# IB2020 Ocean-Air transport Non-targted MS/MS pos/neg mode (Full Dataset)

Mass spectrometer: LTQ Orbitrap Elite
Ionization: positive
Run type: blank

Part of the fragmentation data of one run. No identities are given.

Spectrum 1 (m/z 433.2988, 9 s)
56.0687,7;
120.9753,7;
144.0009,7;
185.0670,6;
197.0126,12;
212.8453,6;
213.0067,22;
214.9859,22;
229.0010,100;
230.9812,14;
232.9972,18;
247.0110,49;
248.9927,14;
267.0894,26;
276.7369,7;
281.1052,21;
283.0836,18;
297.0991,17;
299.0790,12;
327.1092,7;
393.7957,7;
433.2973,33

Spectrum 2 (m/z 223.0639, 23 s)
59.0304,13;
74.8960,15;
82.0552,15;
120.9608,15;
121.1274,14;
123.9413,14;
135.0329,17;
146.9495,15;
191.0009,17;
219.8589,16;
223.0626,100

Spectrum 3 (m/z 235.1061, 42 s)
111.0534,14;
131.9743,2;
142.9645,2;
151.0388,45;
196.8597,2;
207.0319,7;
207.0547,2;
211.8999,7;
214.8697,3;
224.9262,5;
229.9278,6;
235.1062,100

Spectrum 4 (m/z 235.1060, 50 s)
111.0532,17;
113.9633,11;
131.9739,19;
151.0387,50;
154.9904,2;
193.1219,2;
206.9957,2;
207.0319,5;
207.0540,2;
211.9310,2;
224.9277,2;
229.9273,6;
235.1056,100

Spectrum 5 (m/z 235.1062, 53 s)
111.0534,19;
113.9633,11;
131.9740,22;
151.0387,44;
154.9899,2;
207.0311,6;
207.0533,3;
211.9289,4;
214.9131,1;
224.9270,3;
229.9260,5;
235.1058,100

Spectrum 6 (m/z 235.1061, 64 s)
111.0533,18;
113.9634,11;
131.9740,20;
151.0388,48;
154.9903,3;
199.9170,2;
207.0314,6;
207.0542,3;
211.9306,2;
224.9274,3;
229.9264,5;
235.1058,100

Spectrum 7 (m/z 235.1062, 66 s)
111.0533,17;
113.9634,10;
131.9740,17;
151.0387,47;
163.0055,1;
184.9310,2;
207.0314,4;
207.0545,2;
211.9312,3;
224.9270,3;
229.9272,6;
235.1058,100

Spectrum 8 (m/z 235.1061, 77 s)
111.0532,17;
113.9632,9;
131.9739,16;
151.0387,53;
207.0321,4;
207.0534,3;
211.9289,2;
224.9268,3;
229.9260,6;
235.1057,100

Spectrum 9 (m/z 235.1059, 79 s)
111.0532,15;
113.9633,7;
131.9739,14;
151.0386,44;
207.0314,3;
207.0534,2;
211.9397,1;
224.9272,3;
229.9259,6;
235.1058,100

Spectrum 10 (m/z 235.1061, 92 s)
111.0533,17;
113.9636,7;
131.9740,14;
151.0387,49;
154.9891,2;
182.9141,2;
207.0315,4;
207.0522,3;
211.9266,2;
224.9258,2;
229.9272,6;
235.1059,100

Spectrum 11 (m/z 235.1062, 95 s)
111.0532,17;
113.9634,7;
131.9739,10;
151.0386,47;
154.9901,1;
207.0318,4;
207.0542,3;
211.9423,2;
224.9275,2;
229.9268,7;
235.1057,100

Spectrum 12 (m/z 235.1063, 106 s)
111.0533,19;
113.9633,7;
131.9741,11;
148.9893,2;
151.0388,50;
182.9138,2;
207.0309,7;
207.0528,2;
211.9300,2;
224.9271,3;
229.9270,6;
235.1060,100

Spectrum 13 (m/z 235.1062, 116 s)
111.0533,16;
113.9633,6;
131.9736,10;
151.0386,45;
207.0311,5;
207.0526,3;
211.9401,2;
224.9257,3;
229.9269,7;
235.1057,100

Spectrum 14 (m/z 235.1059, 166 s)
111.0534,16;
113.9635,4;
131.9739,8;
151.0387,48;
182.9136,2;
207.0312,4;
207.0542,3;
224.9272,3;
229.9262,6;
235.1059,100

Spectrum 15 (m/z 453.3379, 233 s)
209.1649,9;
228.1586,5;
322.2483,27;
340.2604,7;
435.3324,85;
453.3429,100

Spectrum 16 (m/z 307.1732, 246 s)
185.1364,100;
186.1398,6;
307.1732,84

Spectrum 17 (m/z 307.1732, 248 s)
185.1366,100;
186.1399,8;
307.1734,75

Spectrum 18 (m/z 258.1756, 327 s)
152.0601,7;
154.8862,3;
167.0851,34;
168.0886,79;
169.0920,100;
201.8623,3

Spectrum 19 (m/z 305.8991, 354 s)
51.0814,4;
54.9622,4;
67.0730,5;
80.8912,4;
85.9217,4;
113.8572,5;
114.0748,5;
134.8651,5;
149.9904,5;
160.0075,5;
183.1994,5;
210.8101,5;
246.7811,5;
247.8587,5;
254.8845,8;
256.8657,5;
270.1151,28;
280.0995,6;
286.1087,23;
288.0820,28;
288.1247,100

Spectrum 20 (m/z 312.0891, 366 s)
215.0361,6;
253.0519,10;
271.0619,19;
289.0731,100;
307.0832,26;
312.0895,6

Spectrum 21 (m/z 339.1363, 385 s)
53.9625,5;
60.9999,4;
76.0452,5;
78.0425,5;
93.0813,5;
114.9216,5;
162.9170,7;
170.0461,6;
232.7633,5;
246.0946,5;
253.1539,5;
298.1091,26;
300.8232,6;
303.1484,5;
316.1204,100;
329.1287,9;
339.1359,8

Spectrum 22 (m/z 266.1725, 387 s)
65.9788,8;
86.9560,6;
97.1268,6;
109.8982,6;
137.8726,7;
148.8665,7;
153.0058,6;
192.9647,11;
221.9137,7;
224.9285,11;
231.0123,6;
242.8914,26;
266.1698,100

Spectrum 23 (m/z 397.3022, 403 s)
170.1168,7;
209.2004,6;
210.1850,100;
227.2117,42;
228.1946,4;
361.2818,7;
362.2690,4;
379.3157,11;
380.2782,6

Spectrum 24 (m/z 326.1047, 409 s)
229.0517,14;
230.1386,3;
267.0678,9;
285.0778,28;
302.9015,4;
303.0887,100;
321.0991,19;
326.1053,10

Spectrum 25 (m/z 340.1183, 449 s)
68.9543,4;
80.8986,4;
177.7916,4;
229.8844,5;
243.0684,14;
269.0836,12;
281.0832,14;
296.8832,4;
299.0929,42;
317.1039,100;
320.9449,6;
335.1143,31;
340.1220,10

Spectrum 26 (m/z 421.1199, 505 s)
375.0912,17;
380.0950,12;
393.1021,56;
398.1075,100;
416.1181,81;
421.1248,16

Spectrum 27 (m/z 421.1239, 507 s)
333.2416,3;
337.0560,5;
353.0509,3;
355.0671,7;
357.0843,3;
375.0905,18;
380.0936,11;
393.1023,79;
398.1076,100;
416.1180,85;
421.1259,13

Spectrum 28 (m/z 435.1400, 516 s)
155.0679,4;
299.0023,7;
313.0174,5;
335.1202,10;
351.0675,8;
369.0812,15;
377.2343,4;
389.1095,13;
394.1099,10;
407.1187,49;
412.1236,100;
430.1346,86;
435.1401,12

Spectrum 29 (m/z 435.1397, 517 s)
299.0031,8;
313.0179,7;
317.0110,5;
351.0683,4;
369.0782,5;
389.1051,13;
394.1111,10;
407.1181,49;
412.1232,100;
430.1339,88;
435.1418,11

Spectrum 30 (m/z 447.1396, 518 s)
75.9728,5;
92.0215,3;
100.9477,4;
114.9454,3;
122.9276,3;
129.8511,4;
141.1562,3;
153.9371,3;
163.8624,4;
246.2274,3;
290.3302,3;
323.7508,3;
336.1418,3;
391.1053,8;
401.1081,15;
406.1071,12;
419.1183,44;
424.1233,100;
430.9451,3;
433.3123,4;
442.1336,85;
447.1385,13

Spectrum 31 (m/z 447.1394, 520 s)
383.0956,4;
401.1072,17;
406.1127,7;
419.1180,52;
424.1230,100;
442.1337,78;
447.1400,15

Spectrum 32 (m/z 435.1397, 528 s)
351.0709,6;
369.0810,15;
371.0952,4;
387.0927,4;
389.1071,30;
394.1110,9;
407.1181,100;
412.1233,71;
430.1342,56;
435.1398,11

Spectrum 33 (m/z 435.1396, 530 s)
351.0712,4;
369.0812,12;
389.1073,19;
394.1110,10;
407.1182,64;
412.1233,100;
413.1255,4;
430.1340,68;
435.1391,14

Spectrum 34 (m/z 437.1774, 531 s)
191.0363,4;
205.0520,4;
217.0512,3;
232.0762,4;
233.0833,12;
235.0624,12;
246.0911,7;
247.0986,7;
311.1503,3;
334.1672,28;
352.1778,5;
357.1819,3;
391.1056,7;
396.1110,9;
408.1212,4;
409.1172,28;
413.1270,4;
414.1230,57;
432.1339,100

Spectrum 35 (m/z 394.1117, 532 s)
91.0554,4;
131.0854,11;
145.1009,5;
178.9788,5;
196.9895,5;
267.0831,6;
269.0984,9;
302.9983,4;
321.0089,4;
351.0717,14;
361.0762,4;
365.0726,5;
367.0657,12;
369.0813,39;
370.0832,6;
371.0952,8;
379.0867,8;
387.0918,6;
389.1074,100;
390.1113,17;
392.0964,4;
394.1114,18

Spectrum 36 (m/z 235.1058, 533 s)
111.0536,22;
151.0391,56;
152.0424,3;
235.1062,100

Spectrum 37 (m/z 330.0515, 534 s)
289.0240,4;
307.0356,100;
308.0383,8;
325.0461,84;
326.0489,7;
330.0513,20

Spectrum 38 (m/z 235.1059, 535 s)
111.0533,17;
151.0387,45;
235.1057,100

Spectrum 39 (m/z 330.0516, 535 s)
289.0234,4;
307.0351,67;
325.0456,100;
330.0509,17

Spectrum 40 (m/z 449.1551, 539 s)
54.9247,3;
61.0782,3;
255.1462,4;
335.2175,7;
335.4011,4;
365.0831,7;
369.0812,12;
378.6635,4;
383.0962,8;
389.1076,12;
391.2430,4;
395.4843,4;
403.1211,15;
407.1177,28;
408.1256,11;
421.1341,68;
426.1384,100;
444.1490,99;
449.1517,14

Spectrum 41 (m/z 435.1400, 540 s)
369.0814,14;
389.1075,33;
390.1110,5;
394.1111,3;
407.1183,100;
408.1211,16;
412.1234,30;
413.1260,6;
430.1345,19;
431.1389,4;
435.1394,4

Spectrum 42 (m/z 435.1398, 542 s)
369.0811,15;
389.1071,30;
394.1107,3;
407.1178,100;
412.1229,29;
430.1338,20;
435.1391,4

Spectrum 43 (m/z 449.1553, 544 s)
313.0178,3;
365.0863,4;
383.0964,13;
385.1098,3;
403.1224,17;
408.1267,10;
421.1333,78;
426.1389,100;
444.1494,92;
449.1541,15

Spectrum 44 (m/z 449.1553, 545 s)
299.0027,6;
313.0196,4;
317.0139,4;
327.0344,6;
365.0860,5;
369.0811,4;
383.0966,20;
385.1112,3;
403.1219,23;
408.1264,13;
421.1335,89;
426.1387,100;
444.1493,92;
449.1540,16

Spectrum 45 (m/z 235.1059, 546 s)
111.0533,17;
151.0388,44;
235.1057,100

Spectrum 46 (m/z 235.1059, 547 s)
111.0533,16;
151.0388,43;
235.1058,100

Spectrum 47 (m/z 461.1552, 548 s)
60.9203,4;
61.0821,4;
112.8685,3;
150.0864,4;
181.9716,4;
230.1407,4;
284.1910,4;
385.7814,4;
395.0960,6;
397.1165,4;
415.1225,23;
420.1270,10;
421.5020,4;
428.6666,4;
433.1335,80;
438.1385,100;
440.7921,4;
456.1498,91;
461.1602,15

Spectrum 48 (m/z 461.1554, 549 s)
59.0809,4;
65.0640,5;
67.0042,4;
88.8829,5;
112.9685,5;
186.1914,5;
204.1080,4;
220.0323,4;
236.2959,4;
303.1120,4;
335.7888,5;
340.1557,5;
415.1205,20;
420.1284,11;
433.1329,68;
438.1394,97;
456.1491,100;
461.1502,10

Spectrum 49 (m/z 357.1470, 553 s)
67.0501,1;
75.0652,1;
116.9583,1;
124.9224,1;
144.0619,1;
167.9224,1;
284.8891,1;
287.8759,1;
296.2942,13;
311.2172,1;
318.8034,1;
357.1463,100

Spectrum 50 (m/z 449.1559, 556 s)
72.0883,3;
81.0522,4;
120.9724,3;
196.8574,4;
205.0189,4;
205.0361,4;
243.0463,15;
257.0622,15;
271.0779,9;
294.1160,4;
383.0973,6;
403.1200,15;
408.1290,12;
421.1339,100;
426.1391,89;
444.1503,96;
449.1523,8

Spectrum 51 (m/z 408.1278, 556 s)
117.0696,4;
131.0854,4;
145.1010,10;
178.9789,4;
196.9895,3;
281.0984,5;
283.1140,8;
284.1203,3;
317.0134,3;
335.0240,4;
365.0872,11;
379.0876,5;
381.0815,11;
383.0973,34;
384.1001,7;
385.1118,7;
393.1025,5;
401.1075,4;
403.1232,100;
404.1266,21;
406.1130,3;
408.1272,19

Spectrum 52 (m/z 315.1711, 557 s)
114.9613,5;
153.1024,4;
154.1086,48;
155.1122,4;
170.0857,91;
171.0893,7;
186.1650,4;
315.1711,100

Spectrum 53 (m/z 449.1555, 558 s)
383.0970,9;
385.1113,4;
403.1225,22;
408.1284,6;
421.1334,100;
426.1387,66;
439.1465,3;
444.1495,64;
449.1536,10

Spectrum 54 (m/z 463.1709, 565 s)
140.0101,4;
151.1143,4;
200.9277,4;
313.1631,7;
324.2640,4;
343.1705,4;
346.8605,4;
373.1808,6;
383.0985,16;
393.1019,4;
397.1128,29;
399.1314,7;
401.1115,4;
403.1268,8;
403.1959,6;
417.1396,27;
421.1319,34;
422.1454,11;
433.2032,10;
435.1489,100;
440.1543,88;
458.1653,79

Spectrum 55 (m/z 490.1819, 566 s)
71.9921,7;
87.9647,7;
99.8600,7;
110.0342,7;
111.9292,8;
124.0046,7;
193.9892,7;
205.0983,7;
280.9566,15;
295.8139,7;
308.8341,7;
310.6620,8;
312.9454,55;
367.0966,8;
444.1252,100;
459.7733,7

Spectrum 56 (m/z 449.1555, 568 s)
367.0990,3;
383.0970,15;
385.1096,4;
401.1079,3;
403.1227,34;
421.1334,100;
426.1386,12;
444.1497,9

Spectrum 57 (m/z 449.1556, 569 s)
367.0992,3;
383.0968,16;
385.1107,5;
403.1227,37;
421.1335,100;
426.1386,15;
444.1493,9

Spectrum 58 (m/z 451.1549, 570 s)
204.0446,13;
205.0532,7;
217.0524,6;
218.0599,20;
246.0924,6;
259.0986,5;
285.0100,12;
287.1303,5;
288.1378,4;
297.0087,13;
299.0249,5;
303.0218,4;
325.0402,7;
339.0556,10;
367.0887,10;
385.0980,11;
405.1224,22;
422.1368,12;
423.1334,100;
428.1393,11;
441.1417,6;
446.1494,23

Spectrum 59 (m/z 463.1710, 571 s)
313.0167,4;
327.0335,4;
373.1823,4;
379.1014,5;
383.0962,5;
397.1123,16;
399.1267,5;
403.1945,5;
417.1380,22;
422.1418,11;
433.2012,6;
435.1491,100;
440.1542,87;
458.1653,74;
463.1675,8

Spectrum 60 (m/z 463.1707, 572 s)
379.1026,4;
397.1128,22;
399.1259,3;
403.1921,4;
417.1383,23;
422.1423,8;
433.2044,6;
435.1495,100;
440.1548,63;
458.1655,61;
463.1684,6

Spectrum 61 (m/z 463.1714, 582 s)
397.1126,16;
399.1273,4;
417.1387,27;
422.1427,9;
435.1496,100;
436.1525,9;
440.1546,69;
441.1573,7;
458.1655,55;
459.1691,6;
463.1693,10

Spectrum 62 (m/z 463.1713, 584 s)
243.0460,3;
257.0612,4;
271.0785,5;
381.1278,3;
397.1116,10;
399.1299,5;
417.1397,19;
422.1430,9;
435.1499,100;
440.1551,64;
458.1659,60;
463.1742,8

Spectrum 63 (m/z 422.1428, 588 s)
131.0855,3;
295.1137,4;
297.1296,5;
369.0811,5;
377.0878,5;
379.1013,10;
381.1158,11;
393.1038,9;
395.0974,17;
397.1129,96;
399.1277,10;
407.1182,7;
415.1238,15;
417.1391,100;
420.1288,12;
422.1446,5
